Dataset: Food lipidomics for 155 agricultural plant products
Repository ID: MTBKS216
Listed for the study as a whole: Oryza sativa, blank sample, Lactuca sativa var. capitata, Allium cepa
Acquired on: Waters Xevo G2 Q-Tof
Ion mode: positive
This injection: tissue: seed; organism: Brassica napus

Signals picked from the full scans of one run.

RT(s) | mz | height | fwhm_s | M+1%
449 | 167.0370 | 4.9e2 | 7 | -
450 | 956.8029 | 1.6e3 | 6 | -
450 | 955.8066 | 1.2e3 | 9 | -
450 | 677.5834 | 8.9e2 | 6 | -
450 | 756.6539 | 8.1e2 | 4 | -
450 | 1010.8492 | 7.7e2 | 6 | 64
450 | 1068.8582 | 5.8e2 | 9 | -
450 | 519.2827 | 3.7e2 | 4 | -
450 | 933.8275 | 3.3e2 | 8 | -
451 | 960.8400 | 1.5e3 | 6 | -
451 | 892.7822 | 1.4e3 | 8 | -
451 | 764.6708 | 1.2e3 | 10 | 64
451 | 962.8339 | 1.2e3 | 4 | -
451 | 893.8008 | 7.9e2 | 4 | 48
451 | 957.8409 | 4.1e2 | 7 | -
451 | 992.7891 | 4.0e2 | 13 | -
451 | 1063.9247 | 1.5e3 | 7 | -
451 | 195.1183 | 7.0e2 | 7 | -
451 | 1046.9091 | 6.4e2 | 8 | -
451 | 923.7642 | 5.7e2 | 9 | -
451 | 1028.8774 | 5.7e2 | 9 | -
453 | 171.1480 | 1.4e3 | 66 | -
453 | 1047.8648 | 1.2e3 | 8 | 71
453 | 883.7631 | 9.4e2 | 8 | -
453 | 724.6849 | 8.2e2 | 11 | -
453 | 726.6745 | 7.6e2 | 8 | 59
453 | 433.3261 | 7.4e2 | 10 | -
453 | 792.7243 | 6.3e2 | 5 | -
453 | 707.6133 | 6.3e2 | 6 | -
453 | 739.6729 | 6.3e2 | 8 | -
453 | 772.6214 | 5.7e2 | 4 | -
453 | 725.6778 | 5.5e2 | 8 | -
453 | 771.6108 | 5.2e2 | 7 | -
453 | 923.7470 | 4.6e2 | 17 | -
453 | 205.0862 | 4.3e2 | 11 | -
453 | 1027.8524 | 3.5e2 | 19 | -
453 | 478.3694 | 3.4e2 | 10 | -
454 | 791.7090 | 1.9e3 | 7 | -
454 | 1043.8875 | 1.7e3 | 13 | -
454 | 1055.8871 | 1.6e3 | 8 | 103
454 | 1020.8302 | 1.3e3 | 7 | -
454 | 740.6907 | 9.0e2 | 12 | -
454 | 771.6433 | 6.0e2 | 4 | -
454 | 293.1862 | 5.6e2 | 7 | -
454 | 995.8174 | 5.0e2 | 8 | -
455 | 994.8410 | 1.4e3 | 10 | 83
455 | 869.7328 | 1.0e3 | 7 | -
455 | 949.7624 | 8.4e2 | 25 | -
455 | 903.7767 | 6.8e2 | 9 | -
455 | 1064.8508 | 6.5e2 | 7 | -
455 | 1063.8631 | 5.8e2 | 12 | -
457 | 994.8307 | 1.8e3 | 11 | -
457 | 909.7917 | 1.2e3 | 8 | 63
457 | 907.7421 | 7.6e2 | 5 | -
457 | 720.6196 | 5.0e2 | 6 | -
457 | 207.1637 | 4.4e2 | 5 | -
458 | 1031.8541 | 1.3e3 | 8 | -
458 | 902.7967 | 1.0e3 | 4 | -
458 | 864.7624 | 9.0e2 | 4 | -
458 | 1002.8520 | 8.9e2 | 11 | -
458 | 921.3146 | 8.1e2 | 5 | -
458 | 908.7894 | 7.8e2 | 9 | -
458 | 449.3330 | 7.4e2 | 12 | -
458 | 1004.8655 | 5.8e2 | 4 | -
458 | 519.2942 | 5.3e2 | 18 | -
458 | 1035.7947 | 4.7e2 | 10 | -
458 | 156.1139 | 4.2e2 | 18 | -
458 | 1083.9015 | 4.0e2 | 12 | -
458 | 1071.9360 | 3.8e2 | 15 | -
459 | 921.8124 | 1.8e3 | 7 | -
459 | 1031.8885 | 1.0e3 | 14 | -
459 | 740.6595 | 9.1e2 | 14 | -
459 | 1038.8539 | 7.7e2 | 15 | -
459 | 778.6721 | 5.4e2 | 11 | -
459 | 937.8101 | 4.8e2 | 11 | -
460 | 740.6764 | 1.1e3 | 11 | -
460 | 922.3034 | 9.0e2 | 9 | -
460 | 741.6658 | 7.5e2 | 8 | -
460 | 964.8531 | 7.4e2 | 10 | -
460 | 820.7255 | 5.6e2 | 9 | -
460 | 904.7914 | 4.8e2 | 12 | -
460 | 790.6733 | 1.1e3 | 10 | -
460 | 902.7462 | 8.6e2 | 6 | -
460 | 114.0923 | 5.4e2 | 12 | -
460 | 929.8276 | 5.1e2 | 11 | -
460 | 451.3452 | 3.8e2 | 6 | -
462 | 1021.8355 | 1.8e3 | 12 | -
462 | 735.6328 | 1.3e3 | 5 | -
462 | 1022.8244 | 1.1e3 | 11 | -
462 | 950.7822 | 1.0e3 | 15 | -
462 | 785.7364 | 9.0e2 | 5 | -
462 | 1032.8734 | 9.0e2 | 14 | -
462 | 1007.8652 | 8.4e2 | 14 | -
462 | 295.2253 | 7.8e2 | 5 | -
462 | 981.8277 | 7.6e2 | 6 | -
462 | 952.7825 | 7.0e2 | 10 | -
462 | 517.2889 | 4.0e2 | 8 | -
462 | 1081.9025 | 3.6e2 | 6 | -
463 | 1023.8356 | 1.8e3 | 7 | -
463 | 279.1601 | 1.3e3 | 30 | -
463 | 1008.8900 | 1.1e3 | 7 | -
463 | 855.7143 | 1.1e3 | 5 | -
463 | 1082.9143 | 4.2e2 | 14 | -
463 | 400.3510 | 3.9e2 | 10 | -
463 | 965.7559 | 3.9e2 | 14 | -
465 | 1024.8542 | 1.6e3 | 18 | -
465 | 1013.8619 | 1.4e3 | 21 | -
465 | 928.7734 | 7.8e2 | 11 | -
465 | 975.8440 | 7.2e2 | 12 | -
465 | 328.9989 | 3.5e2 | 17 | -
465 | 818.7256 | 3.4e2 | 10 | -
466 | 975.7958 | 1.5e3 | 9 | 79
466 | 977.8139 | 1.2e3 | 13 | -
466 | 891.7688 | 1.2e3 | 14 | -
466 | 935.8073 | 1.0e3 | 7 | -
466 | 444.4063 | 8.3e2 | 26 | -
466 | 1034.8952 | 7.5e2 | 11 | -
466 | 428.3771 | 5.7e2 | 15 | -
466 | 1002.8203 | 5.5e2 | 7 | -
466 | 164.9594 | 4.2e2 | 24 | -
466 | 517.3005 | 3.9e2 | 15 | -
468 | 959.8367 | 1.4e3 | 15 | -
468 | 951.7859 | 1.1e3 | 13 | -
468 | 932.8119 | 1.0e3 | 13 | -
468 | 1003.8075 | 6.4e2 | 16 | -
468 | 187.1281 | 3.7e2 | 13 | -
469 | 228.1958 | 1.5e3 | 103 | -
469 | 371.3127 | 6.4e2 | 17 | -
469 | 309.2198 | 6.2e2 | 16 | -
469 | 893.7755 | 5.6e2 | 8 | -
469 | 991.7673 | 4.5e2 | 10 | -
469 | 905.7959 | 4.2e2 | 18 | -
470 | 251.1830 | 1.8e3 | 27 | -
470 | 880.7237 | 1.3e3 | 8 | -
470 | 930.8156 | 1.2e3 | 20 | -
470 | 847.6855 | 7.0e2 | 6 | -
470 | 338.3381 | 5.9e2 | 27 | -
470 | 449.3388 | 5.9e2 | 14 | -
470 | 1003.8667 | 5.4e2 | 17 | -
472 | 1052.8924 | 1.6e3 | 15 | -
472 | 1041.8927 | 1.5e3 | 14 | -
472 | 956.8114 | 1.2e3 | 15 | -
472 | 1023.8842 | 8.8e2 | 20 | -
472 | 427.3630 | 8.0e2 | 13 | -
472 | 477.3674 | 7.0e2 | 11 | -
472 | 925.7759 | 6.4e2 | 9 | 75
472 | 309.2282 | 5.0e2 | 30 | -
472 | 804.6993 | 3.7e2 | 11 | -
474 | 874.6961 | 1.6e3 | 7 | 29
474 | 1022.8572 | 1.4e3 | 13 | -
474 | 904.7830 | 9.6e2 | 14 | -
474 | 793.7193 | 8.2e2 | 13 | -
474 | 1030.8624 | 7.1e2 | 8 | -
474 | 1062.9349 | 4.6e2 | 36 | -
476 | 951.8077 | 1.7e3 | 13 | -
476 | 987.8617 | 1.3e3 | 11 | -
476 | 989.8632 | 1.0e3 | 19 | 64
476 | 961.8440 | 6.3e2 | 14 | -
476 | 832.7250 | 3.4e2 | 13 | -
478 | 1048.8506 | 1.6e3 | 13 | -
478 | 937.8245 | 1.5e3 | 9 | -
478 | 930.7973 | 1.2e3 | 23 | 58
478 | 917.6885 | 6.7e2 | 10 | -
478 | 207.1573 | 5.8e2 | 22 | -
478 | 111.0918 | 4.7e2 | 19 | -
480 | 1051.8639 | 1.2e3 | 10 | -
480 | 977.7992 | 8.6e2 | 17 | 75
480 | 117.0868 | 3.6e2 | 10 | -
482 | 883.7292 | 1.5e3 | 11 | 57
482 | 1072.9366 | 1.2e3 | 12 | -
482 | 103.1080 | 1.1e3 | 13 | -
482 | 195.1222 | 6.5e2 | 26 | -
482 | 114.0903 | 5.5e2 | 19 | -
482 | 1029.8627 | 4.8e2 | 12 | -
482 | 931.8306 | 4.5e2 | 17 | -
482 | 237.1716 | 3.4e2 | 9 | -
484 | 1019.8916 | 1.3e3 | 10 | -
484 | 1036.9035 | 9.5e2 | 9 | -
484 | 1087.9539 | 9.4e2 | 19 | -
484 | 957.8455 | 8.3e2 | 9 | -
484 | 1074.9642 | 4.6e2 | 11 | -
485 | 956.8186 | 1.6e3 | 5 | -
485 | 1086.9339 | 1.6e3 | 10 | -
485 | 1033.8984 | 7.9e2 | 22 | 85
485 | 1037.8628 | 5.1e2 | 7 | 102
485 | 1021.8509 | 5.1e2 | 14 | -
486 | 886.7654 | 1.6e3 | 10 | -
486 | 1033.8680 | 1.3e3 | 9 | -
486 | 279.1550 | 1.2e3 | 21 | -
486 | 865.6733 | 5.4e2 | 7 | -
486 | 1007.8386 | 4.0e2 | 14 | -
488 | 199.1685 | 6.0e2 | 14 | -
488 | 1023.8512 | 5.7e2 | 13 | -
488 | 144.9832 | 5.4e2 | 34 | -
489 | 963.8333 | 1.6e3 | 14 | 71
489 | 1020.8224 | 8.1e2 | 8 | -
489 | 1071.9482 | 6.4e2 | 12 | -
489 | 991.8537 | 6.3e2 | 16 | -
489 | 171.1309 | 4.9e2 | 33 | -
489 | 187.1253 | 4.2e2 | 20 | -
